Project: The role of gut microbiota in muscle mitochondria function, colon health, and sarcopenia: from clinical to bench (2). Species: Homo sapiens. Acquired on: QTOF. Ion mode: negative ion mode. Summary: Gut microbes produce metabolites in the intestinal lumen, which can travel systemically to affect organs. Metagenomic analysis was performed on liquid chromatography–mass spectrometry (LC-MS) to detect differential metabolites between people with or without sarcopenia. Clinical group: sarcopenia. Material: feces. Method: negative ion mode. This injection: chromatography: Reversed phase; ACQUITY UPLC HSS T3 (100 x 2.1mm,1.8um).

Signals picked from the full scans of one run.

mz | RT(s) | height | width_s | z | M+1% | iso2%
369.985 | 285 | 3.0e2 | 3 | - | - | -
651.290 | 285 | 6.4e2 | 7 | 1 | 48 | 54
323.962 | 285 | 4.6e2 | 2 | - | - | -
729.248 | 285 | 3.6e2 | 6 | - | - | -
113.989 | 285 | 3.1e2 | 10 | - | - | -
686.338 | 286 | 9.2e2 | 5 | 1 | 42 | -
721.310 | 286 | 2.8e2 | 2 | - | - | -
122.894 | 286 | 3.3e2 | 8 | - | - | -
915.518 | 288 | 8.3e2 | 3 | 1 | 42 | -
400.171 | 288 | 4.7e2 | 6 | - | - | -
134.097 | 288 | 3.3e2 | 3 | - | - | -
417.132 | 288 | 1.1e3 | 3 | - | - | -
419.148 | 288 | 5.1e2 | 3 | - | - | -
480.006 | 288 | 4.9e2 | 2 | - | - | -
336.157 | 288 | 3.6e2 | 9 | - | - | -
482.003 | 288 | 3.4e2 | 2 | - | - | -
307.166 | 289 | 9.9e2 | 5 | - | - | -
303.171 | 289 | 7.8e2 | 4 | - | - | -
349.129 | 289 | 5.7e2 | 3 | - | - | -
404.143 | 289 | 3.4e2 | 3 | - | - | -
377.126 | 289 | 3.3e2 | 2 | - | - | -
257.166 | 289 | 2.9e2 | 4 | - | - | -
271.154 | 289 | 6.5e2 | 4 | - | - | -
115.077 | 289 | 6.0e2 | 25 | - | - | -
675.322 | 289 | 3.3e2 | 13 | - | - | -
500.239 | 290 | 4.8e2 | 4 | - | - | -
237.077 | 291 | 4.5e2 | 2 | - | - | -
197.903 | 291 | 3.2e2 | 7 | - | - | -
468.213 | 291 | 2.8e2 | 5 | - | - | -
347.149 | 291 | 9.0e2 | 4 | - | - | -
413.208 | 291 | 5.6e2 | 4 | - | - | -
220.845 | 291 | 4.1e2 | 9 | - | - | -
981.016 | 291 | 2.7e2 | 5 | - | - | -
223.840 | 292 | 5.6e2 | 17 | - | - | -
103.920 | 292 | 3.3e2 | 7 | - | - | -
158.847 | 292 | 3.4e2 | 5 | - | - | -
477.943 | 293 | 6.0e2 | 3 | - | - | -
358.092 | 293 | 1.2e3 | 4 | - | - | -
427.099 | 293 | 1.2e3 | 4 | - | - | -
257.166 | 293 | 1.1e3 | 6 | - | - | -
413.163 | 293 | 9.4e2 | 4 | - | - | -
411.075 | 293 | 7.6e2 | 2 | - | - | -
253.827 | 293 | 2.8e2 | 4 | - | - | -
401.183 | 294 | 6.0e2 | 7 | - | - | -
195.933 | 294 | 5.9e2 | 16 | - | - | -
486.223 | 294 | 3.9e2 | 10 | - | - | -
301.144 | 294 | 3.9e2 | 2 | - | - | -
193.816 | 294 | 3.5e2 | 7 | - | - | -
138.019 | 294 | 1.1e3 | 15 | - | - | -
170.885 | 294 | 3.2e2 | 6 | - | - | -
177.845 | 294 | 3.2e2 | 4 | - | - | -
533.223 | 294 | 3.1e2 | 2 | - | - | -
179.841 | 294 | 2.7e2 | 7 | - | - | -
209.949 | 295 | 8.4e2 | 9 | - | - | -
113.097 | 295 | 5.8e2 | 39 | - | - | -
222.831 | 295 | 4.2e2 | 11 | - | - | -
363.943 | 295 | 4.0e2 | 8 | - | - | -
125.874 | 295 | 3.7e2 | 8 | - | - | -
217.850 | 295 | 3.5e2 | 9 | - | - | -
201.834 | 295 | 6.0e2 | 12 | - | - | -
203.832 | 295 | 5.3e2 | 16 | - | - | -
351.191 | 295 | 4.2e2 | 3 | - | - | -
243.898 | 295 | 4.0e2 | 13 | - | - | -
201.025 | 295 | 3.7e2 | 11 | - | - | -
389.163 | 295 | 3.2e2 | 8 | - | - | -
173.013 | 295 | 3.0e2 | 3 | - | - | -
349.176 | 296 | 6.5e2 | 5 | - | - | -
449.185 | 296 | 3.1e2 | 9 | - | - | -
572.305 | 296 | 4.2e2 | 2 | - | - | -
564.240 | 297 | 1.2e3 | 3 | 1 | 37 | -
1073.601 | 297 | 8.2e2 | 2 | 1 | 67 | -
333.181 | 297 | 6.7e2 | 7 | - | - | -
475.231 | 297 | 5.8e2 | 3 | - | - | -
537.221 | 297 | 5.6e2 | 2 | - | - | -
501.249 | 297 | 1.1e3 | 3 | 1 | 34 | -
428.203 | 297 | 9.1e2 | 4 | - | - | -
289.192 | 297 | 8.4e2 | 6 | - | - | -
593.258 | 297 | 8.3e2 | 3 | - | - | -
580.207 | 297 | 6.5e2 | 3 | - | - | -
599.212 | 297 | 6.5e2 | 4 | - | - | -
391.178 | 298 | 5.5e2 | 9 | - | - | -
272.092 | 298 | 3.5e2 | 2 | - | - | -
1075.618 | 299 | 9.4e2 | 3 | 1 | 63 | -
414.211 | 299 | 6.0e2 | 3 | - | - | -
581.204 | 299 | 5.3e2 | 3 | - | - | -
503.260 | 299 | 1.1e3 | 2 | 1 | 27 | -
601.228 | 299 | 8.2e2 | 3 | - | - | -
582.222 | 299 | 7.5e2 | 3 | - | - | -
595.271 | 299 | 7.4e2 | 3 | - | - | -
606.143 | 299 | 4.5e2 | 2 | - | - | -
511.208 | 300 | 1.1e3 | 3 | - | - | -
127.113 | 300 | 2.3e2 | 5 | - | - | -
513.208 | 300 | 3.6e2 | 2 | - | - | -
158.846 | 300 | 3.1e2 | 2 | - | - | -
391.870 | 301 | 7.7e2 | 3 | - | - | -
241.014 | 301 | 3.7e2 | 3 | - | - | -
505.274 | 301 | 4.4e2 | 2 | - | - | -
832.356 | 301 | 4.3e2 | 2 | - | - | -
222.831 | 301 | 3.4e2 | 3 | - | - | -
197.903 | 301 | 3.2e2 | 3 | - | - | -
183.103 | 302 | 1.2e3 | 3 | - | - | -
363.949 | 302 | 6.9e2 | 2 | - | - | -
325.977 | 302 | 6.7e2 | 3 | - | - | -
139.112 | 302 | 6.6e2 | 2 | - | - | -
223.094 | 302 | 6.4e2 | 2 | - | - | -
327.974 | 302 | 5.0e2 | 2 | - | - | -
361.954 | 302 | 4.5e2 | 2 | - | - | -
644.100 | 304 | 1.1e3 | 3 | 1 | 41 | -
537.221 | 304 | 6.0e2 | 4 | - | - | -
579.188 | 304 | 1.0e3 | 3 | - | - | -
278.063 | 304 | 8.0e2 | 4 | - | - | -
695.338 | 304 | 7.2e2 | 2 | - | - | -
229.064 | 304 | 6.7e2 | 3 | - | - | -
317.187 | 304 | 6.0e2 | 2 | - | - | -
711.304 | 304 | 5.8e2 | 2 | - | - | -
626.299 | 304 | 5.2e2 | 3 | - | - | -
599.212 | 305 | 8.5e2 | 4 | - | - | -
294.029 | 305 | 7.8e2 | 4 | - | - | -
313.035 | 305 | 6.9e2 | 3 | - | - | -
363.191 | 305 | 5.3e2 | 3 | - | - | -
409.161 | 305 | 3.7e2 | 2 | - | - | -
251.046 | 305 | 5.7e2 | 3 | - | - | -
291.054 | 305 | 4.9e2 | 3 | - | - | -
106.043 | 305 | 4.8e2 | 3 | - | - | -
147.081 | 305 | 3.4e2 | 2 | - | - | -
317.952 | 306 | 1.1e3 | 4 | - | - | -
273.170 | 306 | 8.0e2 | 10 | - | - | -
319.948 | 306 | 7.0e2 | 4 | - | - | -
379.186 | 306 | 4.0e2 | 6 | - | - | -
514.891 | 306 | 3.5e2 | 17 | - | - | -
1036.992 | 306 | 3.4e2 | 33 | - | - | -
477.248 | 307 | 6.4e2 | 2 | - | - | -
376.103 | 307 | 5.8e2 | 3 | - | - | -
463.207 | 308 | 9.6e2 | 4 | - | - | -
591.317 | 308 | 6.1e2 | 3 | - | - | -
359.169 | 308 | 5.8e2 | 3 | - | - | -
313.109 | 308 | 5.2e2 | 3 | - | - | -
113.989 | 308 | 3.4e2 | 11 | - | - | -
222.831 | 308 | 5.5e2 | 35 | - | - | -
390.057 | 308 | 5.0e2 | 2 | - | - | -
129.092 | 308 | 3.0e2 | 2 | - | - | -
170.885 | 308 | 2.8e2 | 5 | - | - | -
304.077 | 309 | 1.2e3 | 3 | - | - | -
323.186 | 309 | 5.6e2 | 2 | - | - | -
217.850 | 309 | 5.1e2 | 23 | - | - | -
268.953 | 309 | 3.1e2 | 9 | - | - | -
465.284 | 310 | 9.7e2 | 3 | 1 | 27 | -
528.281 | 310 | 5.1e2 | 3 | - | - | -
297.983 | 310 | 5.0e2 | 23 | - | - | -
166.866 | 310 | 3.6e2 | 7 | - | - | -
983.990 | 310 | 3.4e2 | 32 | - | - | -
225.113 | 310 | 3.3e2 | 2 | - | - | -
223.840 | 311 | 7.4e2 | 57 | - | - | -
391.179 | 311 | 3.4e2 | 6 | - | - | -
103.920 | 311 | 3.1e2 | 7 | - | - | -
115.077 | 311 | 9.1e2 | 3 | - | - | -
173.013 | 311 | 3.6e2 | 9 | - | - | -
127.871 | 311 | 3.5e2 | 4 | - | - | -
210.950 | 311 | 3.3e2 | 7 | - | - | -
213.092 | 312 | 7.7e2 | 2 | - | - | -
657.313 | 312 | 3.9e2 | 9 | - | - | -
259.181 | 312 | 3.8e2 | 14 | - | - | -
514.891 | 312 | 3.1e2 | 6 | - | - | -
194.956 | 312 | 3.2e2 | 8 | - | - | -
363.942 | 312 | 2.8e2 | 8 | - | - | -
143.865 | 314 | 1.2e3 | 53 | - | - | -
227.129 | 314 | 9.9e2 | 3 | - | - | -
526.037 | 314 | 4.9e2 | 2 | - | - | -
125.874 | 314 | 4.5e2 | 24 | - | - | -
528.034 | 315 | 6.1e2 | 3 | - | - | -
403.171 | 315 | 5.1e2 | 2 | - | - | -
450.173 | 315 | 4.6e2 | 2 | - | - | -
486.223 | 315 | 3.8e2 | 3 | - | - | -
387.190 | 315 | 3.2e2 | 4 | - | - | -
245.896 | 315 | 3.1e2 | 9 | - | - | -
659.327 | 315 | 8.7e2 | 8 | 1 | 46 | -
383.126 | 315 | 7.1e2 | 3 | - | - | -
197.765 | 315 | 5.5e2 | 5 | - | - | -
410.145 | 315 | 4.7e2 | 2 | - | - | -
423.155 | 315 | 3.4e2 | 2 | - | - | -
431.181 | 316 | 1.1e3 | 8 | - | - | -
509.310 | 316 | 9.1e2 | 3 | - | - | -
386.181 | 316 | 5.0e2 | 2 | - | - | -
213.113 | 316 | 4.7e2 | 14 | - | - | -
253.827 | 316 | 3.7e2 | 23 | - | - | -
605.295 | 316 | 3.4e2 | 4 | - | - | -
507.233 | 316 | 3.2e2 | 2 | - | - | -
110.984 | 316 | 2.8e2 | 5 | - | - | -
343.210 | 316 | 6.6e2 | 5 | - | - | -
385.185 | 317 | 5.9e2 | 4 | - | - | -
168.030 | 317 | 6.6e2 | 11 | - | - | -
173.012 | 317 | 3.5e2 | 3 | - | - | -
188.072 | 318 | 8.2e2 | 3 | - | - | -
373.186 | 318 | 6.2e2 | 4 | - | - | -
307.071 | 318 | 5.3e2 | 4 | - | - | -
179.841 | 318 | 4.0e2 | 42 | - | - | -
203.832 | 318 | 6.3e2 | 55 | - | - | -
675.324 | 318 | 3.3e2 | 13 | - | - | -
243.160 | 319 | 4.0e2 | 49 | - | - | -
197.079 | 319 | 9.6e2 | 2 | - | - | -
273.066 | 319 | 9.4e2 | 3 | - | - | -
276.040 | 319 | 4.8e2 | 2 | - | - | -
421.258 | 320 | 7.3e2 | 3 | - | - | -
311.898 | 320 | 8.0e2 | 3 | - | - | -
269.009 | 320 | 5.2e2 | 2 | - | - | -
387.193 | 320 | 3.4e2 | 5 | - | - | -
234.038 | 321 | 1.1e3 | 3 | - | - | -
307.050 | 321 | 8.9e2 | 3 | - | - | -
310.024 | 321 | 8.2e2 | 3 | - | - | -
321.110 | 321 | 5.8e2 | 2 | - | - | -
251.128 | 321 | 4.8e2 | 2 | - | - | -
542.259 | 321 | 4.6e2 | 3 | - | - | -
313.164 | 321 | 3.1e2 | 5 | - | - | -
207.020 | 321 | 7.5e2 | 3 | - | - | -
657.346 | 321 | 6.4e2 | 3 | - | - | -
258.819 | 321 | 4.9e2 | 23 | - | - | -
369.912 | 321 | 3.4e2 | 3 | - | - | -
313.896 | 321 | 3.4e2 | 2 | - | - | -
283.004 | 321 | 3.2e2 | 2 | - | - | -
103.977 | 321 | 2.8e2 | 7 | - | - | -
309.901 | 322 | 9.8e2 | 3 | - | - | -
291.936 | 322 | 4.0e2 | 3 | - | - | -
113.989 | 322 | 3.7e2 | 11 | - | - | -
492.295 | 322 | 3.2e2 | 3 | - | - | -
119.037 | 322 | 3.1e2 | 7 | - | - | -
981.015 | 322 | 2.9e2 | 6 | - | - | -
103.921 | 323 | 3.3e2 | 3 | - | - | -
345.134 | 323 | 9.7e2 | 3 | - | - | -
547.327 | 323 | 5.3e2 | 4 | - | - | -
583.302 | 323 | 3.5e2 | 2 | - | - | -
301.144 | 324 | 6.0e2 | 3 | - | - | -
210.949 | 324 | 4.8e2 | 13 | - | - | -
607.312 | 324 | 4.0e2 | 2 | - | - | -
351.217 | 324 | 5.9e2 | 2 | - | - | -
245.895 | 325 | 3.6e2 | 5 | - | - | -
194.928 | 325 | 9.8e2 | 43 | - | - | -
343.212 | 325 | 6.8e2 | 4 | - | - | -
407.279 | 325 | 4.9e2 | 5 | - | - | -
159.102 | 325 | 3.1e2 | 4 | - | - | -
166.866 | 326 | 4.8e2 | 15 | - | - | -
201.834 | 326 | 9.8e2 | 56 | - | - | -
241.144 | 327 | 3.8e2 | 44 | - | - | -
363.941 | 327 | 3.1e2 | 8 | - | - | -
256.821 | 328 | 4.4e2 | 24 | - | - | -
259.155 | 328 | 4.2e2 | 10 | - | - | -
261.170 | 328 | 2.6e2 | 5 | - | - | -
373.164 | 329 | 1.1e3 | 2 | - | - | -
296.114 | 329 | 3.2e2 | 2 | - | - | -
315.160 | 329 | 1.2e3 | 6 | - | - | -
436.160 | 329 | 6.2e2 | 3 | - | - | -
409.142 | 329 | 6.0e2 | 3 | - | - | -
981.016 | 329 | 3.1e2 | 14 | - | - | -
345.228 | 330 | 6.1e2 | 3 | - | - | -
510.175 | 330 | 5.4e2 | 3 | - | - | -
348.107 | 330 | 5.2e2 | 2 | - | - | -
229.144 | 330 | 4.8e2 | 46 | - | - | -
241.123 | 330 | 3.7e2 | 2 | - | - | -
387.200 | 331 | 1.1e3 | 4 | - | - | -
337.176 | 331 | 6.3e2 | 3 | - | - | -
607.311 | 331 | 6.1e2 | 3 | - | - | -
303.171 | 331 | 5.4e2 | 3 | - | - | -
363.144 | 331 | 4.8e2 | 3 | - | - | -
435.146 | 331 | 3.1e2 | 2 | - | - | -
400.172 | 331 | 9.9e2 | 3 | - | - | -
611.377 | 331 | 9.2e2 | 2 | - | - | -
413.165 | 331 | 7.9e2 | 3 | - | - | -
275.176 | 331 | 7.8e2 | 2 | - | - | -
466.026 | 331 | 4.5e2 | 2 | - | - | -
482.021 | 331 | 4.4e2 | 2 | - | - | -
468.023 | 331 | 4.3e2 | 2 | - | - | -
537.178 | 331 | 4.3e2 | 2 | - | - | -
390.163 | 331 | 4.3e2 | 3 | - | - | -
327.168 | 331 | 4.2e2 | 2 | - | - | -
484.020 | 331 | 4.1e2 | 2 | - | - | -
307.166 | 331 | 4.0e2 | 5 | - | - | -
233.166 | 331 | 3.8e2 | 2 | - | - | -
378.155 | 332 | 8.8e2 | 5 | - | - | -
181.123 | 332 | 4.5e2 | 2 | - | - | -
428.191 | 332 | 4.1e2 | 2 | - | - | -
351.136 | 332 | 4.0e2 | 5 | - | - | -
391.178 | 332 | 3.0e2 | 15 | - | - | -
271.154 | 332 | 2.9e2 | 2 | - | - | -
401.173 | 333 | 8.6e2 | 4 | - | - | -
395.197 | 333 | 5.4e2 | 4 | - | - | -
405.264 | 333 | 6.9e2 | 4 | - | - | -
393.187 | 333 | 3.9e2 | 4 | - | - | -
191.035 | 334 | 3.9e2 | 3 | - | - | -
647.319 | 334 | 3.8e2 | 3 | - | - | -
198.808 | 334 | 2.4e2 | 4 | - | - | -
220.846 | 334 | 6.1e2 | 55 | - | - | -
674.338 | 334 | 4.4e2 | 4 | - | - | -
983.990 | 334 | 3.7e2 | 3 | - | - | -
675.326 | 334 | 2.8e2 | 4 | - | - | -
217.850 | 335 | 4.6e2 | 29 | - | - | -
641.316 | 335 | 4.4e2 | 4 | - | - | -
194.956 | 335 | 3.9e2 | 10 | - | - | -
110.984 | 335 | 2.5e2 | 7 | - | - | -
371.187 | 336 | 5.8e2 | 3 | - | - | -
367.211 | 336 | 2.9e2 | 2 | - | - | -
127.113 | 336 | 7.8e2 | 39 | - | - | -
178.834 | 336 | 7.7e2 | 96 | - | - | -
177.845 | 336 | 4.3e2 | 41 | - | - | -
671.291 | 336 | 3.5e2 | 10 | - | - | -
335.196 | 337 | 9.2e2 | 3 | - | - | -
197.118 | 337 | 7.5e2 | 3 | - | - | -
125.874 | 337 | 4.4e2 | 12 | - | - | -
172.994 | 338 | 8.7e2 | 4 | - | - | -
197.930 | 338 | 2.5e2 | 5 | - | - | -
487.235 | 339 | 6.2e2 | 3 | - | - | -
193.815 | 339 | 5.3e2 | 154 | - | - | -
345.228 | 339 | 4.7e2 | 3 | - | - | -
173.013 | 339 | 3.8e2 | 37 | - | - | -
310.129 | 339 | 6.3e2 | 2 | - | - | -
170.885 | 339 | 4.7e2 | 48 | - | - | -
439.245 | 339 | 3.4e2 | 4 | - | - | -
255.160 | 339 | 3.4e2 | 13 | - | - | -
327.217 | 340 | 5.2e2 | 5 | - | - | -
466.264 | 340 | 7.6e2 | 7 | - | - | -
391.178 | 341 | 4.6e2 | 6 | - | - | -
417.321 | 341 | 2.9e2 | 9 | - | - | -
227.129 | 342 | 1.3e3 | 12 | - | - | -
121.029 | 342 | 4.5e2 | 5 | - | - | -
460.207 | 342 | 8.8e2 | 4 | - | - | -
677.293 | 342 | 3.3e2 | 3 | - | - | -
458.192 | 342 | 2.9e2 | 3 | - | - | -
411.191 | 342 | 2.8e2 | 4 | - | - | -
291.171 | 343 | 6.2e2 | 4 | - | - | -
413.255 | 343 | 5.2e2 | 7 | - | - | -
440.276 | 343 | 3.7e2 | 3 | - | - | -
409.189 | 343 | 1.1e3 | 14 | - | - | -
269.175 | 343 | 7.7e2 | 2 | - | - | -
407.279 | 344 | 5.7e2 | 4 | - | - | -
674.336 | 344 | 5.1e2 | 4 | - | - | -
641.316 | 344 | 4.9e2 | 11 | - | - | -
253.827 | 344 | 3.6e2 | 15 | - | - | -
157.087 | 344 | 2.9e2 | 4 | - | - | -
116.051 | 344 | 4.5e2 | 2 | - | - | -
409.222 | 344 | 4.4e2 | 10 | - | - | -
366.937 | 345 | 7.6e2 | 3 | - | - | -
160.110 | 345 | 6.4e2 | 2 | - | - | -
218.079 | 345 | 6.2e2 | 2 | - | - | -
286.102 | 345 | 3.5e2 | 2 | - | - | -
364.940 | 345 | 8.8e2 | 4 | - | - | -
224.826 | 345 | 4.9e2 | 112 | - | - | -
981.015 | 346 | 3.2e2 | 4 | - | - | -
641.352 | 347 | 5.3e2 | 4 | - | - | -
125.874 | 347 | 3.9e2 | 12 | - | - | -
268.954 | 347 | 2.8e2 | 7 | - | - | -
393.194 | 347 | 8.6e2 | 12 | - | - | -
201.802 | 348 | 9.3e2 | 151 | - | - | -
258.819 | 348 | 4.1e2 | 28 | - | - | -
216.880 | 348 | 2.9e2 | 16 | - | - | -
635.307 | 349 | 5.0e2 | 3 | - | - | -
637.320 | 349 | 4.9e2 | 2 | - | - | -
211.000 | 349 | 2.4e2 | 2 | - | - | -
363.942 | 350 | 2.8e2 | 10 | - | - | -
457.953 | 351 | 7.1e2 | 3 | - | - | -
459.951 | 351 | 7.0e2 | 3 | - | - | -
421.977 | 351 | 7.9e2 | 3 | - | - | -
443.256 | 351 | 7.7e2 | 3 | - | - | -
671.291 | 352 | 3.9e2 | 8 | - | - | -
194.956 | 352 | 3.4e2 | 14 | - | - | -
257.175 | 352 | 3.3e2 | 13 | - | - | -
179.842 | 353 | 3.1e2 | 5 | - | - | -
329.233 | 353 | 1.2e3 | 4 | - | - | -
166.866 | 353 | 4.1e2 | 26 | - | - | -
401.087 | 354 | 4.6e2 | 3 | - | - | -
245.895 | 354 | 4.6e2 | 27 | - | - | -
281.248 | 355 | 3.1e2 | 3 | - | - | -
216.880 | 355 | 4.7e2 | 9 | - | - | -
241.144 | 356 | 4.9e2 | 34 | - | - | -
253.826 | 356 | 2.9e2 | 10 | - | - | -
277.144 | 356 | 1.1e3 | 3 | - | - | -
241.793 | 356 | 2.5e2 | 4 | - | - | -
177.845 | 357 | 3.0e2 | 2 | - | - | -
311.998 | 358 | 3.9e2 | 14 | - | - | -
256.822 | 359 | 5.4e2 | 27 | - | - | -
402.145 | 359 | 4.2e2 | 3 | - | - | -
305.149 | 359 | 2.6e2 | 3 | - | - | -
323.183 | 359 | 1.3e3 | 4 | - | - | -
428.063 | 359 | 9.3e2 | 4 | - | - | -
283.191 | 359 | 8.0e2 | 3 | - | - | -
261.161 | 359 | 4.8e2 | 4 | - | - | -
386.175 | 359 | 3.9e2 | 2 | - | - | -
255.159 | 359 | 3.2e2 | 7 | - | - | -
364.197 | 360 | 8.2e2 | 4 | - | - | -
222.831 | 360 | 5.7e2 | 48 | - | - | -
172.883 | 361 | 2.4e2 | 3 | - | - | -
327.112 | 363 | 1.0e3 | 3 | - | - | -
331.248 | 363 | 8.6e2 | 6 | - | - | -
336.103 | 363 | 6.0e2 | 3 | - | - | -
287.101 | 363 | 4.1e2 | 2 | - | - | -
103.977 | 363 | 3.8e2 | 4 | - | - | -
432.169 | 363 | 3.4e2 | 5 | - | - | -
349.092 | 363 | 1.1e3 | 3 | - | - | -
365.058 | 363 | 1.0e3 | 3 | - | - | -
497.242 | 363 | 1.0e3 | 2 | - | - | -
303.068 | 363 | 7.0e2 | 4 | - | - | -
292.139 | 363 | 6.5e2 | 3 | - | - | -
265.121 | 363 | 6.2e2 | 3 | - | - | -
